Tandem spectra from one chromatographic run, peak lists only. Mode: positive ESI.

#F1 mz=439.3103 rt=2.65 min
Mass | RA %
70.0680 | 8.1
86.0991 | 11.9
116.0732 | 17.0
183.1517 | 79.6
184.1544 | 5.7
211.1475 | 100.0
212.1505 | 10.8
229.1575 | 28.1
324.2303 | 6.6
326.2108 | 15.0

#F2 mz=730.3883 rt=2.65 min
Mass | RA %
129.1039 | 9.6
147.1133 | 11.9
167.0828 | 4.8
217.1357 | 24.7
226.1552 | 28.6
244.1685 | 100.0
245.1692 | 13.1
340.1361 | 19.4
391.2370 | 7.4
459.2136 | 6.5
487.2078 | 4.5
488.2904 | 10.0

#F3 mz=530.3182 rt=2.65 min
Mass | RA %
120.0846 | 18.0
127.0914 | 8.3
155.0844 | 25.0
156.0852 | 4.3
183.1480 | 8.9
217.1384 | 21.9
218.1381 | 4.0
229.1575 | 100.0
230.1588 | 15.9
245.1333 | 12.0
284.1380 | 4.3
286.1772 | 40.3
287.1826 | 4.6
383.2316 | 31.8
399.1999 | 4.1

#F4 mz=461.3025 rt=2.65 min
Mass | RA %
70.0675 | 14.6
98.0611 | 10.3
126.0564 | 8.4
169.1345 | 31.7
197.1343 | 17.1
215.1522 | 4.1
217.1347 | 4.5
245.1256 | 4.9
263.1409 | 100.0
264.1407 | 22.5
360.1950 | 49.9
361.2053 | 7.4
364.2258 | 8.9

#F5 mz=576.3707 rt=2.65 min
Mass | RA %
70.0703 | 4.1
110.0733 | 23.5
116.0739 | 4.1
178.1378 | 22.6
179.1414 | 5.3
183.1518 | 54.8
184.1514 | 6.7
206.1287 | 5.1
211.1468 | 71.9
212.1420 | 5.3
213.1528 | 4.5
223.1576 | 68.4
224.1602 | 11.5
229.1552 | 8.1
230.1518 | 4.7
234.1233 | 4.8
244.1216 | 4.5
251.1541 | 100.0
252.1553 | 4.1
324.2311 | 5.0
326.2125 | 34.4
327.2064 | 7.6
392.2054 | 5.0
433.2914 | 9.7
439.2949 | 4.9
461.2946 | 11.6

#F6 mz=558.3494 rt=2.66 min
Mass | RA %
166.0907 | 4.6
171.1491 | 5.8
263.1412 | 76.7
264.1432 | 8.7
360.1956 | 100.0
361.1978 | 22.0

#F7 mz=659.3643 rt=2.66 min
Mass | RA %
120.0833 | 5.2
141.1049 | 13.4
169.0994 | 37.1
170.1046 | 6.2
183.1131 | 10.1
199.1121 | 26.3
217.1330 | 10.9
227.1052 | 51.8
228.1095 | 4.6
229.1210 | 14.1
245.1283 | 5.9
247.1330 | 6.6
288.1758 | 5.3
298.1610 | 10.6
316.1710 | 9.2
326.1746 | 8.8
344.1836 | 100.0
345.1874 | 21.4
346.1808 | 4.2
374.1708 | 7.0
413.2363 | 5.2
491.2540 | 16.1
492.2575 | 6.5
542.2563 | 4.2
588.3057 | 6.8
589.2991 | 4.4

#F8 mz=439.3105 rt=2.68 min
Mass | RA %
70.0695 | 14.2
86.0986 | 12.8
98.0632 | 5.5
116.0728 | 17.9
126.0576 | 4.7
183.1520 | 99.4
184.1536 | 7.4
211.1470 | 100.0
212.1526 | 16.5
229.1570 | 42.2
324.2303 | 8.0
326.2097 | 26.4
327.2190 | 4.9

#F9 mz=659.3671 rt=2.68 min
Mass | RA %
120.0839 | 8.9
141.1055 | 13.1
169.0989 | 23.3
199.1093 | 16.7
217.1359 | 8.9
227.1063 | 33.8
229.1220 | 13.1
245.1270 | 12.7
247.1272 | 9.3
298.1520 | 7.1
316.1691 | 10.2
344.1846 | 100.0
345.1887 | 15.0
491.2544 | 10.1

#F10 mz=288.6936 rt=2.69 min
Mass | RA %
70.0686 | 15.8
83.0637 | 9.3
93.0470 | 7.5
95.0656 | 10.8
110.0738 | 100.0
111.0770 | 15.5
116.0718 | 20.4
138.0655 | 6.9
155.0969 | 6.2
178.1353 | 54.9
179.1392 | 6.2
223.1563 | 79.6
224.1574 | 6.5
234.1233 | 7.2
251.1470 | 32.5
252.1560 | 6.8

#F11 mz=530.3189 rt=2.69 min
Mass | RA %
70.0665 | 7.7
120.0837 | 6.6
127.0876 | 13.4
155.0820 | 45.8
183.1536 | 5.1
217.1356 | 13.1
218.1409 | 4.1
229.1553 | 100.0
230.1604 | 9.6
245.1277 | 13.9
246.1317 | 4.5
284.1389 | 10.2
286.1777 | 20.8
302.1527 | 6.1
337.2281 | 4.4
383.2331 | 19.3
384.2351 | 5.5

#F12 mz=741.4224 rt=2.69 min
Mass | RA %
155.0841 | 27.0
183.1495 | 33.8
213.0868 | 6.1
217.1359 | 39.0
218.1354 | 6.3
230.1154 | 100.0
231.1204 | 9.4
240.1684 | 18.2
245.1301 | 19.5
252.1410 | 24.5
268.1580 | 8.1
284.1368 | 9.3
285.2021 | 8.3
302.1563 | 17.1
313.1955 | 8.1
337.2256 | 63.8
338.2256 | 8.9
365.2210 | 27.7
371.2034 | 6.4
387.2386 | 7.5
399.2064 | 9.8
400.2094 | 7.6
484.2966 | 65.4
485.2957 | 20.0
497.2657 | 16.3
512.2872 | 57.6
513.2927 | 18.8
594.3288 | 21.2

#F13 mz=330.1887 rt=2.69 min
Mass | RA %
70.0660 | 22.0
84.0440 | 21.1
98.0641 | 18.6
118.0928 | 14.0
120.0827 | 31.4
121.0899 | 10.2
123.0971 | 14.9
126.0564 | 11.2
128.0536 | 10.9
137.0712 | 14.3
139.0934 | 14.6
140.0573 | 12.7
141.1059 | 52.8
163.0712 | 11.2
169.0998 | 100.0
183.1171 | 23.9
217.1308 | 33.5
218.1430 | 16.5
225.1260 | 14.9
227.1070 | 16.8
229.1103 | 20.8
231.1165 | 11.8
245.1337 | 41.0
270.1619 | 44.1
271.1758 | 10.9
298.1582 | 61.8
299.1601 | 12.1
311.1661 | 10.9

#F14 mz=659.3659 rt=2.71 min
Mass | RA %
70.0678 | 7.8
120.0830 | 12.8
141.1046 | 14.8
169.0999 | 29.4
199.1082 | 18.9
217.1353 | 7.1
227.1046 | 45.5
228.1063 | 5.4
229.1230 | 14.7
245.1283 | 9.9
247.1273 | 10.8
288.1724 | 4.3
298.1516 | 8.4
316.1663 | 9.8
326.1732 | 6.8
344.1846 | 100.0
345.1856 | 23.2
413.2211 | 6.1
491.2533 | 9.6
588.3006 | 4.2

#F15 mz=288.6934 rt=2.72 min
Mass | RA %
70.0673 | 15.1
86.0987 | 4.2
93.0458 | 4.0
95.0612 | 6.9
110.0738 | 100.0
111.0754 | 5.4
116.0737 | 14.3
178.1354 | 70.9
179.1347 | 7.7
206.1323 | 5.3
223.1589 | 49.9
224.1602 | 6.8
234.1197 | 5.4
251.1546 | 16.4
252.1622 | 4.1

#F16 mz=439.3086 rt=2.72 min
Mass | RA %
70.0687 | 8.9
86.1003 | 13.2
98.0620 | 6.5
116.0733 | 25.1
129.1090 | 6.0
183.1510 | 88.9
184.1536 | 9.9
211.1469 | 100.0
212.1515 | 13.5
217.1325 | 4.5
226.1575 | 8.0
229.1559 | 68.7
230.1556 | 8.9
260.1850 | 4.5
276.1319 | 5.5
321.3910 | 4.1
324.2232 | 9.7
326.2085 | 44.0
327.2071 | 4.5
374.1776 | 4.9
381.1793 | 4.1
389.2355 | 4.7

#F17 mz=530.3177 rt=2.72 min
Mass | RA %
120.0845 | 10.1
127.0863 | 11.5
155.0831 | 28.6
217.1347 | 11.5
229.1565 | 100.0
230.1595 | 14.1
284.1436 | 6.8
286.1796 | 14.7
302.1567 | 4.9
383.2328 | 13.6

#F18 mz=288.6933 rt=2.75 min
Mass | RA %
70.0680 | 6.5
83.0639 | 5.0
110.0740 | 100.0
111.0768 | 6.9
116.0729 | 16.9
178.1365 | 58.7
183.1470 | 4.1
206.1341 | 4.5
223.1575 | 44.5
224.1604 | 5.8
234.1274 | 4.5
251.1529 | 12.7

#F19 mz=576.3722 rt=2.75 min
Mass | RA %
110.0720 | 26.7
116.0700 | 8.3
138.0656 | 6.4
166.0638 | 6.0
178.1376 | 28.4
183.1499 | 86.6
184.1533 | 8.6
206.1327 | 6.2
207.1365 | 4.3
211.1460 | 86.7
212.1458 | 11.2
223.1581 | 97.0
224.1579 | 7.7
229.1570 | 21.4
230.1607 | 4.2
234.1227 | 8.1
251.1522 | 100.0
252.1603 | 15.2
312.6635 | 4.3
319.2150 | 4.6
324.2330 | 9.8
326.2096 | 32.7
327.2180 | 4.9
330.1928 | 5.2
348.2022 | 4.3
391.1584 | 4.0
433.2960 | 6.9
461.2906 | 13.7

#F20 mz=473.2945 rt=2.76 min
Mass | RA %
70.0665 | 7.8
86.0956 | 5.7
120.0865 | 4.3
217.1327 | 25.7
229.1570 | 100.0
230.1566 | 5.2
231.1650 | 6.8
245.1292 | 16.2
247.0506 | 21.9
260.1024 | 4.3

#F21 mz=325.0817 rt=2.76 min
Mass | RA %
120.0821 | 9.0
146.0303 | 76.8
148.0519 | 10.1
158.0880 | 9.4
160.0413 | 8.2
161.0347 | 12.4
162.0538 | 16.9
172.0447 | 100.0
173.0601 | 8.2
175.1037 | 8.6
176.0834 | 9.0
180.0515 | 31.8
181.1003 | 7.9
182.0935 | 10.1
190.0354 | 82.8
191.0374 | 30.0
192.0339 | 11.6
194.0441 | 11.6
203.1062 | 9.4
209.0997 | 13.9
211.0860 | 9.7
212.0938 | 9.0
220.0696 | 11.2
237.0358 | 7.9
281.0787 | 8.6
293.1964 | 8.6
309.0561 | 10.9
318.1536 | 9.0

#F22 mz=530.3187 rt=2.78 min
Mass | RA %
70.0688 | 4.6
120.0830 | 11.1
127.0878 | 19.2
155.0823 | 36.0
217.1352 | 8.4
229.1569 | 100.0
230.1588 | 11.2
245.1292 | 6.4
286.1794 | 17.6
302.1513 | 6.1
383.2284 | 13.5

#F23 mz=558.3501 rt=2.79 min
Mass | RA %
171.1539 | 6.5
195.1135 | 6.3
199.1429 | 5.8
263.1401 | 100.0
264.1448 | 15.9
360.1941 | 94.4
361.1929 | 16.5

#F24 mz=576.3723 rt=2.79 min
Mass | RA %
110.0745 | 25.8
116.0749 | 6.5
138.0693 | 4.0
178.1354 | 32.3
183.1501 | 51.8
184.1573 | 12.1
206.1325 | 8.9
211.1465 | 82.0
212.1457 | 6.8
223.1570 | 100.0
224.1581 | 12.4
229.1569 | 22.2
230.1585 | 5.9
251.1546 | 95.7
252.1551 | 11.3
324.2276 | 5.5
326.2100 | 35.2
327.2081 | 4.9
330.1908 | 5.2
348.2044 | 7.5
439.2893 | 5.7
461.2801 | 11.6
462.2901 | 7.6

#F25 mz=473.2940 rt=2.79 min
Mass | RA %
70.0658 | 5.8
120.0837 | 9.2
183.1524 | 5.0
217.1342 | 28.9
229.1565 | 100.0
230.1593 | 14.2
245.1291 | 5.8
247.0514 | 8.9
263.1410 | 4.0

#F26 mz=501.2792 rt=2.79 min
Mass | RA %
136.0809 | 18.8
155.0834 | 17.8
166.1212 | 9.2
172.1135 | 12.2
183.0867 | 13.9
183.1496 | 40.8
185.0909 | 12.2
188.1119 | 14.3
204.1441 | 28.6
213.0905 | 32.2
217.1335 | 32.6
225.1378 | 10.3
229.1004 | 44.6
230.1142 | 100.0
231.1183 | 17.8
239.1301 | 9.6
240.1709 | 10.3
245.1268 | 12.4
261.1241 | 15.3
269.1656 | 18.1
301.2036 | 21.4
318.1492 | 13.4
330.1793 | 13.6
337.2278 | 40.8
338.2358 | 20.7
390.1850 | 30.1
408.1936 | 10.3
411.1867 | 9.2

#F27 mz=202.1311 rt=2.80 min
Mass | RA %
130.0736 | 4.7
158.0636 | 4.2
159.0684 | 100.0
160.0777 | 16.4
161.0748 | 5.5
168.0736 | 4.2

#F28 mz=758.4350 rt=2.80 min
Mass | RA %
120.0819 | 5.1
171.1135 | 5.7
199.1107 | 13.6
217.1339 | 19.8
218.1399 | 4.1
227.1057 | 12.6
229.1238 | 6.3
245.1271 | 12.2
268.1635 | 18.8
326.1768 | 4.3
344.1826 | 100.0
345.1859 | 12.4
346.1898 | 7.9
387.2377 | 4.9
491.2473 | 8.2
588.3086 | 26.5
589.3120 | 8.6
590.3174 | 5.1
659.3358 | 8.0

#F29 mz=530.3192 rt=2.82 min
Mass | RA %
120.0845 | 4.9
127.0887 | 23.2
155.0832 | 34.4
229.1570 | 100.0
230.1586 | 15.4
284.1410 | 7.1
302.1506 | 7.4

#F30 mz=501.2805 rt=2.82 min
Mass | RA %
70.0657 | 16.2
120.0860 | 8.6
127.0901 | 10.4
133.0644 | 12.8
136.0772 | 30.3
155.0821 | 54.1
172.1137 | 8.4
183.1507 | 36.4
184.0763 | 11.4
204.1341 | 6.7
213.0877 | 38.1
217.1340 | 27.6
229.0965 | 17.5
230.1146 | 100.0
231.1157 | 16.8
233.1262 | 22.5
240.1728 | 11.5
245.1298 | 35.5
252.1373 | 21.7
261.1253 | 30.0
262.1276 | 8.3
301.1938 | 13.5
329.1920 | 8.4
337.2234 | 39.8
338.2306 | 7.7
365.2189 | 17.0
400.1948 | 7.8
415.1984 | 7.3

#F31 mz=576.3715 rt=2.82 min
Mass | RA %
70.0679 | 7.5
87.1037 | 7.9
110.0743 | 23.8
117.0788 | 7.7
127.0889 | 8.7
132.0951 | 7.0
147.1137 | 10.6
156.0826 | 7.3
178.1331 | 27.3
179.1326 | 6.8
183.1508 | 55.7
184.1492 | 7.3
206.1292 | 11.6
211.1462 | 89.7
212.1466 | 18.6
217.1355 | 10.6
223.1568 | 100.0
224.1576 | 27.3
226.1473 | 8.9
229.1530 | 29.6
233.0972 | 7.7
245.1338 | 8.9
251.1524 | 96.5
252.1559 | 21.1
326.2071 | 22.6
348.2091 | 7.2
433.3001 | 9.9
461.2910 | 13.7

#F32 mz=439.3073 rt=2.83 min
Mass | RA %
86.0995 | 19.8
98.0640 | 10.1
129.1015 | 10.4
136.0767 | 8.3
139.0933 | 10.1
148.0583 | 11.5
169.1331 | 7.4
183.1483 | 24.3
184.1538 | 16.9
195.1073 | 16.0
197.1639 | 8.0
207.0307 | 14.2
211.1502 | 12.7
216.0972 | 8.6
217.1342 | 10.4
223.1626 | 7.7
226.1529 | 7.4
229.1560 | 100.0
230.1605 | 28.4
233.1361 | 7.7
245.1449 | 7.7
253.1225 | 13.0
261.1208 | 7.7
290.1264 | 8.9
292.1662 | 7.4
326.2088 | 66.8
327.2132 | 17.5
361.2578 | 9.2

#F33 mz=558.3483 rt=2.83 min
Mass | RA %
70.0659 | 14.1
112.1505 | 8.9
116.0721 | 8.3
151.1219 | 10.6
162.0227 | 7.2
169.1331 | 8.3
195.1108 | 7.2
198.1316 | 9.2
199.1334 | 14.4
204.1337 | 7.2
230.1193 | 11.5
231.0969 | 9.5
244.1234 | 7.2
261.1249 | 8.0
263.1375 | 60.6
278.0623 | 8.3
282.1587 | 7.8
295.1420 | 7.2
299.0201 | 8.9
333.9893 | 9.2
336.2413 | 9.8
338.2312 | 7.8
360.1956 | 100.0
361.1913 | 19.3
363.1867 | 10.9
366.2542 | 7.2
419.1873 | 12.4
461.2413 | 9.5

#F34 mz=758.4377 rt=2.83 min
Mass | RA %
127.0889 | 6.1
199.1081 | 20.0
211.1412 | 4.3
217.1346 | 19.8
227.1100 | 23.0
229.1462 | 15.9
230.1579 | 9.0
245.1262 | 15.4
246.1386 | 5.6
268.1695 | 12.9
300.1564 | 4.1
302.1474 | 7.2
316.1644 | 5.7
326.1833 | 5.6
342.1739 | 4.1
344.1834 | 100.0
345.1830 | 15.9
387.2371 | 6.7
588.3043 | 25.4
589.3112 | 4.8

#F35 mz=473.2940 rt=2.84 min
Mass | RA %
120.0820 | 10.3
127.0889 | 7.1
141.1000 | 7.4
153.1423 | 7.1
159.0589 | 7.4
160.0814 | 6.6
169.1331 | 7.4
178.0678 | 9.2
188.0708 | 8.7
195.1108 | 7.9
215.0771 | 7.1
217.1314 | 25.8
219.1437 | 6.6
223.0960 | 8.7
229.1573 | 100.0
230.1483 | 10.0
233.1264 | 10.8
245.1306 | 10.8
247.0477 | 55.3
248.0533 | 7.6
253.0575 | 6.6
254.1537 | 7.6
261.1208 | 7.6
265.0597 | 10.0
331.1879 | 8.4
362.1549 | 9.7
439.1912 | 11.8
470.3408 | 7.6

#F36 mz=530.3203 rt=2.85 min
Mass | RA %
127.0892 | 28.9
155.0836 | 35.4
229.1576 | 100.0
230.1594 | 12.5
284.1410 | 7.6
302.1522 | 4.5

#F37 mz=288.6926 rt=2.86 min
Mass | RA %
70.0650 | 10.8
86.1073 | 5.7
110.0742 | 97.7
110.9254 | 6.0
111.0799 | 16.5
116.0728 | 19.4
120.0902 | 6.6
161.1072 | 7.7
166.0718 | 9.4
173.0850 | 7.1
178.1335 | 100.0
179.1326 | 5.4
188.1145 | 7.7
190.0866 | 8.3
206.1185 | 6.6
207.0582 | 7.7
223.1593 | 61.2
224.1695 | 8.3
234.1299 | 5.4
251.1524 | 9.7
257.1091 | 7.7
270.1898 | 7.1
285.1645 | 9.4

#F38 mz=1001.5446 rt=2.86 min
Mass | RA %
120.0814 | 12.4
136.0789 | 7.2
155.0818 | 10.2
183.1521 | 20.2
224.1400 | 6.7
229.1569 | 12.0
230.1150 | 49.9
233.1273 | 10.0
240.1736 | 7.8
252.1326 | 21.5
261.1261 | 33.6
262.1340 | 7.5
301.2010 | 12.1
302.1601 | 15.4
337.2259 | 100.0
338.2271 | 20.7
365.2183 | 53.8
366.2208 | 17.2
390.1856 | 7.2
440.2519 | 8.6
477.2474 | 9.2
512.2806 | 12.2
530.2973 | 7.6
577.3122 | 7.3
594.3268 | 65.7
595.3267 | 15.5
744.4193 | 7.5
772.4225 | 14.0

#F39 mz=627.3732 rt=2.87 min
Mass | RA %
121.0898 | 10.3
155.0849 | 25.9
183.1493 | 18.1
184.1555 | 6.3
211.1431 | 13.5
217.1350 | 20.1
219.1342 | 5.6
229.1559 | 100.0
230.1597 | 11.1
245.1274 | 27.2
253.1386 | 5.5
270.1441 | 5.6
286.1749 | 36.9
302.1500 | 9.5
331.1145 | 5.5
337.2232 | 15.6
360.2167 | 6.0
365.2135 | 5.6
366.2176 | 7.8
380.1680 | 6.3
383.2353 | 50.1
384.2333 | 29.2
397.2195 | 5.8
399.2049 | 11.3
421.2256 | 5.8
484.2919 | 5.8
512.2815 | 8.0
530.2986 | 17.4

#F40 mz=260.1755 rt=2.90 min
Mass | RA %
117.0767 | 10.7
146.0563 | 32.0
147.0616 | 15.2
148.0039 | 19.7
159.0692 | 29.8
169.0915 | 19.7
172.0846 | 10.7
175.0634 | 100.0
176.0731 | 13.5
185.0931 | 12.9
186.0539 | 19.1
188.1143 | 11.8
196.1180 | 15.2
198.0916 | 14.6
200.0922 | 20.2
217.1102 | 16.9
225.0517 | 12.4
240.1167 | 16.3
242.1577 | 33.7
244.1335 | 14.0
246.0794 | 14.6

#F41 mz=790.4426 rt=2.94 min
Mass | RA %
121.0898 | 4.8
127.0888 | 4.8
136.0787 | 10.4
155.0838 | 12.3
156.0826 | 7.9
183.1439 | 6.1
217.1353 | 10.8
229.1564 | 55.5
230.1593 | 14.3
233.1326 | 5.4
245.1207 | 7.8
252.1355 | 10.1
261.1232 | 7.9
268.1610 | 8.5
271.1385 | 5.8
286.1844 | 17.7
302.1556 | 8.8
337.2294 | 7.6
360.1924 | 5.3
383.2282 | 100.0
384.2375 | 11.7
385.2322 | 7.7
408.2037 | 8.4
414.4893 | 5.2
506.2505 | 4.2
508.2603 | 4.7
530.3065 | 6.5
534.2781 | 4.8

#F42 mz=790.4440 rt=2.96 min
Mass | RA %
120.0851 | 7.0
127.0852 | 5.2
136.0760 | 12.3
155.0830 | 8.5
217.1343 | 7.3
229.1554 | 53.2
230.1540 | 6.0
233.1308 | 13.2
245.1282 | 10.2
252.1372 | 8.3
261.1257 | 17.2
270.1408 | 4.8
286.1756 | 19.1
337.2217 | 4.7
383.2295 | 100.0
384.2325 | 31.3
390.1802 | 9.3
408.1915 | 11.1
505.2402 | 5.9
530.2999 | 12.4
562.2745 | 5.0

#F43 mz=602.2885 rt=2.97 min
Mass | RA %
115.0921 | 10.0
116.0729 | 46.5
117.0767 | 9.1
167.0889 | 21.1
199.0801 | 10.0
217.1366 | 100.0
218.1375 | 28.1
245.1316 | 39.0
247.1203 | 8.2
257.1021 | 15.4
260.0504 | 7.6
263.1404 | 32.6
266.1501 | 7.6
289.0305 | 10.0
295.1855 | 7.6
297.1599 | 8.2
310.1432 | 9.4
311.2105 | 10.3
312.1403 | 8.2
326.2070 | 8.2
340.1366 | 32.3
358.2110 | 9.1
360.1906 | 25.1
389.1808 | 10.0
431.2126 | 8.2
459.2100 | 8.2
491.2190 | 9.7
562.2590 | 7.6

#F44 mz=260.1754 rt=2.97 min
Mass | RA %
119.0156 | 18.6
133.0637 | 16.4
158.0635 | 17.0
162.0550 | 19.8
163.0627 | 18.1
169.0832 | 14.7
172.0771 | 13.0
175.0674 | 100.0
179.0556 | 15.3
186.0829 | 13.0
187.0743 | 13.0
188.0734 | 59.3
188.1405 | 14.7
189.0787 | 31.6
196.0822 | 15.8
205.0634 | 13.6
253.0978 | 16.4
258.1606 | 14.7

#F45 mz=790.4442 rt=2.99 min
Mass | RA %
120.0828 | 10.6
127.0893 | 5.4
136.0775 | 6.5
155.0806 | 28.7
217.1348 | 18.1
229.1555 | 69.6
230.1592 | 8.5
233.1299 | 24.4
245.1283 | 10.9
261.1236 | 21.6
286.1766 | 35.9
302.1509 | 4.4
318.1445 | 6.5
337.2250 | 4.7
383.2302 | 100.0
384.2314 | 23.3
390.1779 | 4.7
408.1879 | 14.4
505.2476 | 6.6
530.2980 | 18.2
531.3031 | 5.9
562.2626 | 8.1

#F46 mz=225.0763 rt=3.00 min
Mass | RA %
152.0502 | 13.9
153.0440 | 7.0
170.0605 | 4.1
171.0596 | 6.3
179.0610 | 100.0
180.0626 | 21.9
181.0728 | 4.3
197.0745 | 15.9
198.0686 | 4.0
207.0563 | 44.5
208.0596 | 7.9

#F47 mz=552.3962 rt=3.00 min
Mass | RA %
70.0716 | 11.1
183.1507 | 29.6
211.1455 | 39.8
229.1559 | 100.0
230.1581 | 15.9
311.6829 | 4.5
324.2291 | 6.7
342.2415 | 14.9

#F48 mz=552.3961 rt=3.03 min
Mass | RA %
183.1515 | 36.9
184.1510 | 4.8
211.1468 | 43.0
212.1477 | 7.1
229.1568 | 100.0
230.1616 | 9.4
296.2408 | 4.9
306.2220 | 5.6
324.2295 | 7.0

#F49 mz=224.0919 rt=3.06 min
Mass | RA %
152.0509 | 9.0
179.0620 | 100.0
180.0622 | 9.8
181.0752 | 9.8
197.0729 | 4.8
207.0570 | 38.7
208.0614 | 6.5

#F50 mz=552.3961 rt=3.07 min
Mass | RA %
183.1485 | 31.7
211.1444 | 41.4
212.1444 | 8.8
229.1557 | 100.0
230.1575 | 4.5
324.2314 | 10.5

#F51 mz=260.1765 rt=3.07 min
Mass | RA %
116.0445 | 18.6
146.0583 | 35.9
147.0725 | 59.6
148.0659 | 18.0
158.0715 | 12.2
159.0680 | 60.9
162.0550 | 21.2
172.0800 | 35.9
173.0765 | 19.9
174.0563 | 16.7
175.0634 | 100.0
176.0719 | 62.2
185.0843 | 23.1
186.0880 | 26.9
188.0706 | 23.1
189.0771 | 14.7
197.1100 | 16.0
213.1277 | 20.5
219.1151 | 12.8
242.1457 | 17.3
258.1859 | 11.5

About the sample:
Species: Pseudomonas aeruginosa
Acquired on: microTOF LC
Strain: PA14
Genotype: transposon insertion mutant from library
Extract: ethyl acetate/methanol
Data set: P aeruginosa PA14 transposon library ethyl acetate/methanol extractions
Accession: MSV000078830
